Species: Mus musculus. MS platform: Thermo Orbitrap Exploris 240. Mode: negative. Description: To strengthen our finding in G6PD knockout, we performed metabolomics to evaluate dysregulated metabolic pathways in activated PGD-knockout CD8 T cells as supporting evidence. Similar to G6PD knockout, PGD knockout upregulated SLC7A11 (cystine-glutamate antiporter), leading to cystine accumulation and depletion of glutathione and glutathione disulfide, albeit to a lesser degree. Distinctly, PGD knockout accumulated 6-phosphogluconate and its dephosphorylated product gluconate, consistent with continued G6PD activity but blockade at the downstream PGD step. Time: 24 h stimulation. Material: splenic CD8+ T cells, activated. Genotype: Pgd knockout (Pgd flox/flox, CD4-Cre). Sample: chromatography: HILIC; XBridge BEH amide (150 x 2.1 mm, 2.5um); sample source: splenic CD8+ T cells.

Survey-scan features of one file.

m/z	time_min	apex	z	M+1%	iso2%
329.483	6.91	1.0e6	-	-	-
142.973	6.93	7.7e6	-	-	-
193.979	6.93	4.1e6	-	-	-
197.973	6.93	2.7e6	-	-	-
144.970	6.93	2.6e6	-	-	-
125.947	6.93	2.2e6	-	-	-
106.923	6.93	1.2e6	-	-	-
301.983	6.93	1.1e6	-	-	-
328.485	6.93	9.0e5	-	-	-
330.482	6.93	9.0e5	-	-	-
303.980	6.93	8.9e5	-	-	-
72.943	6.95	7.3e6	-	-	-
195.976	6.95	5.3e6	-	-	-
89.970	6.95	3.4e6	-	-	-
123.949	6.95	2.2e6	-	-	-
248.980	6.95	1.2e6	-	-	-
70.946	6.96	1.0e7	-	-	-
140.976	6.96	7.6e6	-	-	-
87.973	6.96	5.0e6	-	-	-
108.920	6.96	1.3e6	-	-	-
74.940	6.98	1.3e6	-	-	-
89.024	7.00	1.2e6	-	-	-
70.946	7.02	9.5e6	-	-	-
89.970	7.04	2.9e6	-	-	-
89.024	7.04	1.2e6	-	-	-
70.946	7.08	5.5e6	-	-	-
213.017	7.15	2.1e6	1	6	36
243.028	7.15	1.4e6	1	7	32
96.970	7.15	1.3e6	-	-	-
123.902	7.15	1.2e6	-	-	-
172.831	7.15	9.8e5	-	-	-
169.834	7.15	9.6e5	-	-	-
170.833	7.18	1.2e6	-	-	-
125.900	7.18	9.2e5	-	-	-
134.866	7.18	8.4e5	-	-	-
89.024	7.24	3.3e6	-	-	-
172.831	7.24	8.0e5	-	-	-
123.902	7.29	9.7e5	-	-	-
141.017	7.38	8.0e5	1	4	-
89.024	7.40	8.1e6	1	4	-
89.024	7.43	9.4e6	1	4	-
170.833	7.43	1.1e6	1	3	81
157.037	7.56	2.2e6	-	-	-
89.024	7.58	1.9e7	-	-	-
123.902	7.61	9.0e5	-	-	-
157.037	7.63	2.7e6	1	4	-
89.024	7.66	2.8e7	-	-	-
89.024	7.73	3.3e7	-	-	-
89.024	7.78	4.0e7	-	-	-
187.042	7.78	6.1e6	1	6	-
186.046	7.78	1.5e6	-	-	-
89.024	7.93	6.1e7	-	-	-
89.024	8.06	8.1e7	-	-	-
219.068	8.08	1.5e6	1	7	2
89.024	8.10	9.0e7	-	-	-
187.042	8.10	1.6e7	1	7	1
186.046	8.10	4.0e6	1	0	29
221.012	8.15	1.2e6	1	7	3
186.046	8.17	4.8e6	1	6	28
89.024	8.20	1.0e8	1	0	1
187.042	8.20	1.9e7	1	7	6
90.028	8.20	3.5e6	-	-	-
307.112	8.22	1.4e7	1	16	4
218.103	8.22	9.0e6	-	-	-
289.102	8.22	3.0e6	1	16	1
333.092	8.22	1.3e6	1	15	4
123.902	8.22	1.0e6	-	-	-
351.100	8.22	8.3e5	1	18	5
89.023	8.23	8.5e5	1	4	-
89.024	8.29	6.6e7	-	-	-
203.083	8.29	2.2e6	-	-	-
89.024	8.30	7.8e7	-	-	-
218.103	8.30	1.2e7	1	10	1
437.213	8.30	9.4e5	1	20	3
203.083	8.36	2.7e6	1	11	1
151.026	8.38	2.1e6	1	5	-
147.045	8.38	8.6e5	-	-	-
164.072	8.41	5.4e6	1	11	-
89.024	8.43	1.8e7	-	-	-
147.045	8.43	8.8e5	1	9	-
141.017	8.47	9.7e5	-	-	-
141.017	8.54	1.0e6	-	-	-
130.087	8.56	1.2e6	-	-	-
146.046	8.63	1.6e6	1	6	-
102.020	8.65	8.9e5	1	2	-
141.017	8.67	1.2e6	-	-	-
146.046	8.69	2.2e6	-	-	-
102.020	8.73	9.1e5	1	2	-
89.024	8.77	6.6e6	-	-	-
128.035	8.79	4.5e7	1	7	-
130.087	8.85	1.1e7	-	-	-
128.035	8.87	8.5e7	1	5	1
279.060	8.87	3.6e6	1	11	-
257.078	8.87	3.3e6	1	10	-
89.024	8.89	6.3e6	-	-	-
430.083	8.89	8.2e5	1	17	3
129.039	8.95	2.7e6	-	-	-
89.024	8.97	5.8e6	-	-	-
128.035	9.01	4.2e7	-	-	-
89.024	9.01	5.6e6	-	-	-
130.087	9.11	1.0e7	-	-	-
89.024	9.11	5.4e6	-	-	-
141.017	9.11	1.2e6	-	-	-
128.035	9.18	2.0e7	-	-	-
89.024	9.18	4.9e6	-	-	-
130.087	9.22	1.1e7	-	-	-
89.024	9.22	5.4e6	-	-	-
130.087	9.29	1.2e7	-	-	-
128.036	9.31	1.3e7	1	6	-
130.087	9.33	1.3e7	1	0	-
131.091	9.35	8.6e5	-	-	-
89.024	9.37	4.6e6	-	-	-
130.087	9.39	1.2e7	1	0	-
141.017	9.42	1.3e6	-	-	-
130.087	9.46	7.1e6	-	-	-
148.044	9.55	1.2e6	-	-	-
130.087	9.57	6.0e6	-	-	-
148.044	9.61	1.2e6	1	4	4
128.035	9.68	1.3e7	-	-	-
128.035	9.72	2.0e7	1	8	-
89.024	9.72	3.8e6	-	-	-
128.035	9.78	3.6e7	1	4	-
141.017	9.78	1.6e6	-	-	-
179.056	9.80	8.7e5	-	-	-
89.024	9.85	4.2e6	-	-	-
128.035	9.87	5.0e7	-	-	-
141.017	9.87	1.8e6	-	-	-
180.067	9.95	8.0e5	-	-	-
257.078	10.02	1.8e6	1	10	1
128.035	10.04	7.7e7	1	0	1
129.039	10.04	4.1e6	1	2	1
279.060	10.04	2.8e6	1	10	-
89.024	10.06	5.0e6	-	-	-
308.099	10.08	1.7e7	1	13	2
141.017	10.15	1.9e6	-	-	-
89.024	10.18	5.0e6	-	-	-
179.056	10.18	3.1e6	1	6	1
215.033	10.18	1.7e6	-	-	-
132.030	10.18	9.8e5	-	-	-
124.008	10.18	8.8e5	-	-	-
89.024	10.20	4.8e6	-	-	-
180.067	10.23	2.6e6	1	9	-
367.104	10.23	2.2e6	1	13	3
132.030	10.25	1.6e6	-	-	-
132.030	10.41	7.0e6	1	4	1
124.008	10.41	4.9e6	-	-	-
89.025	10.46	2.2e6	-	-	-
287.052	10.48	1.1e6	1	14	4
173.057	10.50	2.2e6	1	6	1
135.030	10.52	6.3e6	1	4	1
351.068	10.52	2.8e6	1	12	7
89.024	10.52	2.7e6	-	-	-
116.072	10.52	2.5e6	-	-	-
124.007	10.54	1.7e7	1	2	5
249.022	10.54	2.3e6	1	3	8
271.004	10.55	8.8e5	1	4	7
116.072	10.59	4.0e6	1	5	-
141.017	10.68	8.1e5	-	-	-
89.025	10.87	1.1e6	-	-	-
181.071	10.92	1.0e6	-	-	-
89.024	10.94	3.2e6	-	-	-
101.024	10.96	2.6e6	-	-	-
119.035	10.96	8.0e5	-	-	-
161.046	10.98	1.5e6	-	-	-
217.030	10.98	1.1e6	-	-	-
89.024	11.00	4.9e6	1	5	6
179.056	11.01	1.6e7	-	-	-
181.071	11.01	6.0e6	-	-	-
71.014	11.03	2.7e6	-	-	-
89.024	11.05	8.4e6	1	3	-
369.119	11.05	1.7e6	1	12	26
89.024	11.09	1.1e7	-	-	-
180.060	11.09	2.3e6	-	-	-
131.035	11.09	1.2e6	-	-	-
163.052	11.09	9.5e5	-	-	-
89.024	11.12	1.4e7	-	-	-
145.042	11.12	9.0e5	-	-	-
181.071	11.14	7.7e6	-	-	-
89.024	11.16	1.7e7	-	-	-
217.048	11.18	1.7e6	1	5	30
71.014	11.20	8.6e6	1	3	-
239.077	11.20	8.5e6	-	-	-
89.024	11.22	2.2e7	1	4	-
101.024	11.22	1.3e7	1	4	8
149.046	11.22	1.6e6	-	-	-
87.009	11.22	1.5e6	-	-	-
181.071	11.24	9.9e6	1	6	1
119.035	11.24	8.6e6	-	-	-
101.024	11.29	1.6e7	1	5	6
71.014	11.29	1.2e7	1	4	11
141.017	11.29	1.9e6	1	4	-
85.029	11.29	8.1e5	-	-	-
179.056	11.31	8.6e7	1	7	26
359.118	11.31	1.3e7	1	14	-
113.025	11.31	9.9e6	1	6	24
143.035	11.31	7.0e6	1	7	26
361.125	11.31	6.7e6	-	-	-
149.046	11.31	2.0e6	-	-	-
114.056	11.31	1.6e6	-	-	-
89.024	11.33	2.8e7	1	3	9
101.024	11.33	1.7e7	1	5	-
239.077	11.33	1.2e7	1	9	25
71.014	11.33	1.2e7	1	4	11
161.046	11.33	1.0e7	1	7	25
119.035	11.33	9.9e6	1	5	4
87.009	11.33	1.8e6	1	3	5
90.028	11.33	9.9e5	1	14	-
215.033	11.36	3.0e7	1	7	33
131.035	11.36	2.8e6	1	12	15
219.037	11.36	2.3e6	1	4	-
145.014	11.38	1.1e6	1	5	-
71.014	11.40	1.1e7	1	4	11
113.025	11.40	9.6e6	-	-	-
91.031	11.40	2.4e6	-	-	-
141.017	11.40	1.7e6	-	-	-
89.024	11.43	2.7e7	-	-	-
101.024	11.43	1.6e7	-	-	-
119.035	11.43	9.7e6	-	-	-
163.052	11.43	2.5e6	1	4	1
71.014	11.45	1.1e7	-	-	-
114.056	11.45	3.6e6	-	-	-
367.104	11.47	4.3e6	1	12	-
294.120	11.47	2.8e6	1	12	24
366.108	11.47	1.0e6	-	-	-
119.035	11.50	7.7e6	-	-	-
145.042	11.50	1.5e6	-	-	-
114.056	11.52	4.1e6	1	4	-
73.021	11.52	9.5e5	-	-	-
89.024	11.54	1.5e7	1	5	-
71.014	11.54	5.7e6	-	-	-
369.111	11.57	2.1e6	-	-	-
115.004	11.59	1.0e6	1	4	-
215.033	11.61	1.4e7	1	7	-
113.025	11.61	2.0e6	-	-	-
219.036	11.61	1.1e6	-	-	-
141.017	11.72	1.4e6	-	-	-
141.017	12.14	1.1e6	-	-	-
141.017	12.20	1.2e6	-	-	-
89.024	12.23	1.8e6	-	-	-
94.981	12.23	9.6e5	-	-	-
195.051	12.28	1.9e7	1	7	10
89.024	12.31	1.8e6	-	-	-
73.030	12.45	2.2e6	1	3	-
117.019	12.47	2.2e7	1	0	1
130.051	12.49	1.3e6	-	-	-
118.051	12.49	1.3e6	-	-	-
118.023	12.52	9.6e5	1	2	-
94.981	12.52	8.0e5	-	-	-
118.051	12.59	2.7e6	1	5	-
174.041	12.61	1.3e6	1	6	1
88.040	12.61	1.2e6	1	2	-
195.051	12.64	9.7e6	1	7	9
118.051	12.64	3.2e6	1	4	-
130.051	12.64	2.9e6	1	5	-
94.981	12.64	7.9e5	-	-	-
88.040	12.71	1.3e6	1	2	-
123.902	12.71	7.9e5	-	-	-
89.024	12.75	1.6e6	-	-	-
103.004	12.78	9.8e5	1	2	-
141.017	12.80	1.2e6	-	-	-
133.014	12.87	8.1e5	-	-	-
89.024	12.92	2.5e6	1	3	1
118.051	12.92	1.3e6	-	-	-
141.017	12.92	1.3e6	-	-	-
141.017	12.96	1.3e6	-	-	-
133.014	12.98	1.5e7	1	5	1
352.995	13.00	2.3e6	1	11	55
89.024	13.00	2.1e6	-	-	-
356.991	13.03	8.4e5	1	10	-
133.014	13.05	1.6e7	1	5	1
115.004	13.05	1.3e6	1	3	1
146.046	13.07	2.5e7	1	6	1
315.081	13.07	1.5e6	1	11	3
128.036	13.07	1.4e6	1	4	-
74.025	13.07	1.1e6	1	3	-
145.062	13.09	7.4e6	-	-	-
131.046	13.11	1.4e6	1	3	-
104.035	13.11	8.2e5	-	-	-
131.047	13.16	1.3e6	1	3	-
141.017	13.16	1.0e6	-	-	-
104.035	13.18	2.5e6	1	2	-
132.030	13.23	9.0e6	1	4	1
247.971	13.25	1.5e6	1	6	38
141.017	13.27	1.1e6	-	-	-
96.960	13.34	3.8e7	-	-	-
194.927	13.34	2.8e7	1	0	9
98.956	13.34	1.6e6	-	-	-
216.910	13.34	9.1e5	-	-	-
96.960	13.36	3.3e7	-	-	-
316.117	13.38	1.3e6	1	9	-
173.009	13.40	2.0e6	1	8	2
129.020	13.40	1.2e6	1	7	-
291.084	13.43	2.9e6	1	11	-
133.014	13.43	1.6e6	-	-	-
329.031	13.45	2.2e6	1	10	1
195.051	13.45	1.0e6	1	7	-
194.906	13.48	1.0e6	-	-	-
239.017	13.56	1.6e6	1	6	9
96.970	13.67	2.9e7	-	-	-
239.077	13.67	8.7e6	1	10	1
179.056	13.67	8.6e6	1	6	1
277.033	13.67	1.2e6	1	6	-
96.970	13.72	4.0e7	1	0	1
191.020	13.72	1.3e7	1	7	2
194.946	13.72	1.1e7	1	0	1
275.018	13.72	7.6e6	1	7	14
176.936	13.72	7.5e6	-	-	-
78.959	13.72	6.8e6	-	-	-
292.924	13.72	3.1e6	-	-	-
111.009	13.72	1.4e6	1	6	1
425.080	13.72	1.4e6	1	11	8
372.993	13.72	1.3e6	1	6	12
481.000	13.72	8.5e5	1	13	46
505.988	13.74	3.9e6	1	19	10
196.895	13.74	2.8e6	-	-	-
89.024	13.74	2.6e6	-	-	-
338.987	13.77	9.9e5	1	7	27
96.970	13.79	3.9e7	1	0	-
89.024	13.79	2.5e6	-	-	-
482.961	13.79	1.3e6	1	23	12
283.265	13.84	8.1e5	1	18	-
94.981	13.87	8.3e5	-	-	-
96.970	13.90	1.1e7	-	-	-
89.024	13.90	2.6e6	-	-	-
94.981	13.92	9.0e5	-	-	-
78.959	13.95	1.5e6	-	-	-
89.024	13.97	2.2e6	-	-	-
168.043	14.00	1.5e6	1	4	1
242.080	14.02	2.6e6	1	7	1
89.025	14.02	1.8e6	-	-	-
89.024	14.07	1.7e6	-	-	-
254.914	14.17	9.3e5	-	-	-
78.959	14.17	8.7e5	-	-	-
94.981	14.19	9.8e5	-	-	-
174.947	14.28	1.0e6	-	-	-
89.025	14.56	9.8e5	-	-	-
96.970	14.63	2.3e6	-	-	-
96.970	14.69	2.8e6	-	-	-
96.970	14.85	2.9e6	-	-	-
158.989	14.87	1.2e6	-	-	-
158.970	14.87	9.9e5	-	-	-
194.947	14.90	8.7e5	1	2	7
94.981	14.92	1.3e6	1	3	-
236.861	14.94	1.4e6	-	-	-
114.980	14.94	1.2e6	-	-	-
252.893	14.94	9.9e5	1	3	1
156.991	14.97	1.8e7	1	4	1
294.903	14.97	1.2e6	1	5	21
141.017	14.99	1.4e6	-	-	-
96.970	15.07	2.7e6	-	-	-
114.980	15.07	1.2e6	-	-	-
94.981	15.09	1.4e6	-	-	-
141.017	15.13	2.4e7	-	-	-
278.929	15.16	1.0e6	1	5	13
220.945	15.16	8.3e5	1	4	-
223.020	15.17	1.3e6	-	-	-
220.945	15.21	1.2e6	1	3	6
99.006	15.23	6.1e6	-	-	-
262.955	15.23	2.3e6	1	5	6
302.948	15.23	8.3e5	1	5	7
223.020	15.25	6.8e6	-	-	-
204.971	15.25	1.9e6	1	4	-
89.024	15.25	1.8e6	-	-	-
344.957	15.25	1.4e6	1	7	2
178.973	15.25	1.1e6	-	-	-
278.987	15.25	9.3e5	1	6	6
176.984	15.25	8.1e5	-	-	-
127.001	15.25	7.9e5	-	-	-
141.017	15.26	1.2e8	-	-	-
320.997	15.28	9.9e5	1	9	9
204.971	15.30	2.1e6	1	3	-
360.988	15.30	1.2e6	1	9	7
426.961	15.30	9.8e5	-	-	-
270.943	15.30	8.2e5	-	-	-
96.970	15.31	2.0e6	-	-	-
286.974	15.33	2.1e6	1	5	2
142.020	15.36	7.2e6	-	-	-
181.010	15.36	6.3e6	-	-	-
402.999	15.36	8.4e5	-	-	-
141.013	15.37	1.6e6	-	-	-
352.944	15.37	9.9e5	1	6	-
99.006	15.40	8.7e6	-	-	-
328.985	15.40	6.1e6	-	-	-
99.006	15.43	1.0e7	-	-	-
181.009	15.43	6.8e6	1	5	1
127.001	15.49	1.8e6	1	4	-
119.017	15.49	1.0e6	-	-	-
179.038	15.51	9.4e5	-	-	-
227.692	15.53	8.5e5	-	-	-
141.017	15.54	2.7e8	1	4	-
99.006	15.60	9.8e6	-	-	-
127.001	15.60	2.1e6	-	-	-
223.020	15.62	4.2e7	-	-	-
142.020	15.62	1.4e7	-	-	-
181.009	15.62	7.1e6	-	-	-
658.001	15.62	9.1e5	-	-	-
99.006	15.66	1.0e7	-	-	-
141.014	15.66	2.9e6	-	-	-
532.983	15.66	2.4e6	1	29	-
614.986	15.66	2.1e6	-	-	-
